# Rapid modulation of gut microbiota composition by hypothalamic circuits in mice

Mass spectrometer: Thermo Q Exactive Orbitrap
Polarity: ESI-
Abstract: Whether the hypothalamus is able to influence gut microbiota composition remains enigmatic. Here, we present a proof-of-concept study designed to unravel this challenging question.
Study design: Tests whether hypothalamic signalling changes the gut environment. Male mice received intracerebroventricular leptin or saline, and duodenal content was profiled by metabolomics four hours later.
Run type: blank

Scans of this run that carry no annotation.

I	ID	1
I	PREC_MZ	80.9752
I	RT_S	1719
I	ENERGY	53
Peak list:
73.406 <999>
73.145 <899>
60.000 <924>
//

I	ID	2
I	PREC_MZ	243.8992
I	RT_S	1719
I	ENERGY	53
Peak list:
237.255 <50>
110.011 <53>
91.992 <134>
89.926 <67>
86.972 <49>
61.988 <999>
56.922 <44>
//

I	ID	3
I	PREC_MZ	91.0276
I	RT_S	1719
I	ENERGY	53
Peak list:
71.491 <956>
62.732 <999>
//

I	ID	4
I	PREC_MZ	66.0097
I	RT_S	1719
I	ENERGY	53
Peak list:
66.010 <999>
58.944 <17>
//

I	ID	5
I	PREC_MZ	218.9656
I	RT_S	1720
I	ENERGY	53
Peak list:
91.990 <152>
68.996 <334>
61.988 <999>
50.013 <94>
//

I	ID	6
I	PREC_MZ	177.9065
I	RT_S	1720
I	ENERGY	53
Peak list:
119.949 <173>
91.988 <159>
77.892 <101>
67.995 <114>
61.988 <999>
//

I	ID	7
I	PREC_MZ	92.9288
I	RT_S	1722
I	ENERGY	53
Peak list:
92.929 <845>
77.073 <312>
65.015 <999>
64.007 <298>
52.066 <260>
//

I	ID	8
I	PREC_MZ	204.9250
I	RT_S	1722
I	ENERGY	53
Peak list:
165.860 <41>
119.948 <53>
91.082 <37>
61.988 <999>
61.927 <33>
//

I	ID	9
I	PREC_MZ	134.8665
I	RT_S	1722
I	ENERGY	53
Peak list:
134.867 <999>
131.900 <117>
92.026 <646>
66.010 <178>
65.015 <301>
//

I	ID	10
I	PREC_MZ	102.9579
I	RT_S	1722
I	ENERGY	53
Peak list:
83.581 <408>
68.354 <391>
65.238 <362>
61.988 <999>
//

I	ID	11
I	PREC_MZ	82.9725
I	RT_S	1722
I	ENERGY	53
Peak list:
71.410 <999>
//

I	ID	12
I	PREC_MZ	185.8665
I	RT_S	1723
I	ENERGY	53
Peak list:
157.884 <233>
139.874 <768>
74.074 <194>
61.988 <999>
//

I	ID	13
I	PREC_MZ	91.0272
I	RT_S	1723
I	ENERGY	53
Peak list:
79.882 <999>
62.168 <735>
60.950 <975>
52.316 <726>
50.870 <673>
//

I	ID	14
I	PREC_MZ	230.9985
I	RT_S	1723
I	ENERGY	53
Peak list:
215.069 <193>
158.162 <212>
128.122 <160>
91.990 <306>
68.996 <999>
55.935 <152>
//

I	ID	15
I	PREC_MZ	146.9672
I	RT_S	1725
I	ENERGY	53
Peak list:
61.988 <999>
//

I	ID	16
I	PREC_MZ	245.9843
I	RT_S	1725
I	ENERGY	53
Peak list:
61.988 <999>
//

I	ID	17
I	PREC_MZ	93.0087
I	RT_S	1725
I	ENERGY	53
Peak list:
93.010 <999>
86.965 <270>
65.999 <288>
65.015 <734>
//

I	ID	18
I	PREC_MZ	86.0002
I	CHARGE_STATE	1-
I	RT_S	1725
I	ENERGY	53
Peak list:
86.000 <999>
79.389 <76>
70.219 <69>
57.620 <62>
53.152 <68>
//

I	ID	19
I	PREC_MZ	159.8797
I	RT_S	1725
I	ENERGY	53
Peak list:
159.881 <228>
141.870 <343>
91.991 <223>
61.988 <999>
//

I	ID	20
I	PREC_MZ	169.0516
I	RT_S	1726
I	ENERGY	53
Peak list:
120.983 <999>
86.500 <878>
75.126 <841>
66.079 <814>
//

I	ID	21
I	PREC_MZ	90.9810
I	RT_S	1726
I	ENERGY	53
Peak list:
84.691 <999>
56.723 <854>
55.880 <793>
50.231 <737>
//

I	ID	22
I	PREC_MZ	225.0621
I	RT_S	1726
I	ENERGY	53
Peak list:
186.676 <705>
111.539 <610>
94.674 <683>
91.993 <719>
76.860 <649>
71.765 <624>
63.518 <649>
61.988 <999>
54.278 <549>
51.091 <550>
//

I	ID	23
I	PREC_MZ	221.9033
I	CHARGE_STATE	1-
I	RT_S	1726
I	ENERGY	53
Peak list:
118.901 <999>
99.927 <602>
91.994 <578>
91.989 <488>
84.001 <329>
58.033 <300>
50.975 <286>
//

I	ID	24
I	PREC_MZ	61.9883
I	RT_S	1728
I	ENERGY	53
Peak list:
61.988 <999>
//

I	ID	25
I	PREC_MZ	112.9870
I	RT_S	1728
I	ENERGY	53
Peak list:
112.987 <39>
68.996 <999>
//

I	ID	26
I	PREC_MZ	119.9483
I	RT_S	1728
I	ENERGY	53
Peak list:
61.988 <999>
//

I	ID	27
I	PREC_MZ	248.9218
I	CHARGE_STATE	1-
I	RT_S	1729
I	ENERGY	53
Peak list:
188.821 <132>
188.026 <142>
115.922 <124>
99.927 <999>
91.990 <230>
61.989 <536>
//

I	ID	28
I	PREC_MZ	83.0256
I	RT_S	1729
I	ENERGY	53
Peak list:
83.025 <999>
56.023 <113>
54.047 <116>
//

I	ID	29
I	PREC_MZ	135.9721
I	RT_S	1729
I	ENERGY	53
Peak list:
135.972 <151>
102.963 <82>
91.991 <185>
83.063 <80>
61.988 <999>
57.024 <71>
//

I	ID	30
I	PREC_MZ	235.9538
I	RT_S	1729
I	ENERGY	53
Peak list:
136.114 <94>
107.120 <86>
72.059 <99>
61.988 <999>
//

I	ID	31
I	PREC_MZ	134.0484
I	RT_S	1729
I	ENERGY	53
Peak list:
134.049 <999>
90.010 <330>
56.643 <278>
53.671 <309>
//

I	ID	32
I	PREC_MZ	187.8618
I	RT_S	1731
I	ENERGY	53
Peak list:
187.863 <62>
159.880 <339>
141.869 <558>
61.988 <999>
//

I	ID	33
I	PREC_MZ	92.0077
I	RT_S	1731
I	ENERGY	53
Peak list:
85.296 <999>
67.298 <729>
66.641 <887>
58.066 <717>
51.821 <898>
//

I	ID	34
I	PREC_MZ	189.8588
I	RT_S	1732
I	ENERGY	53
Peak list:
189.859 <60>
161.877 <402>
143.866 <594>
61.988 <999>
//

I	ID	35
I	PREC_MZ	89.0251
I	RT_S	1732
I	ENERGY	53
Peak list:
89.025 <999>
77.800 <52>
71.014 <52>
60.793 <48>
59.461 <42>
56.964 <43>
//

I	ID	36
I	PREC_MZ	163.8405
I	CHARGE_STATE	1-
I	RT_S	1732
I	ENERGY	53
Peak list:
103.908 <391>
91.990 <477>
65.989 <378>
61.988 <999>
//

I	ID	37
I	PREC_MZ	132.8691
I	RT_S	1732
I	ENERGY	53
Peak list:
132.869 <804>
123.907 <85>
115.005 <175>
112.987 <238>
92.115 <72>
91.994 <86>
84.962 <78>
71.014 <201>
68.996 <999>
//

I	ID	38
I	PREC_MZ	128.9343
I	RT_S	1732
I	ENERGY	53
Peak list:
84.944 <999>
84.726 <164>
77.021 <126>
69.862 <143>
67.663 <138>
51.110 <155>
//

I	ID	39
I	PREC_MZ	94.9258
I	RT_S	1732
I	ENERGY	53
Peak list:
94.926 <999>
91.992 <432>
88.741 <514>
74.310 <438>
65.259 <445>
63.100 <404>
60.170 <360>
//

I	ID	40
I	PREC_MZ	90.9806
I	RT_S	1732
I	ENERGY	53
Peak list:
81.460 <917>
63.189 <999>
54.729 <811>
//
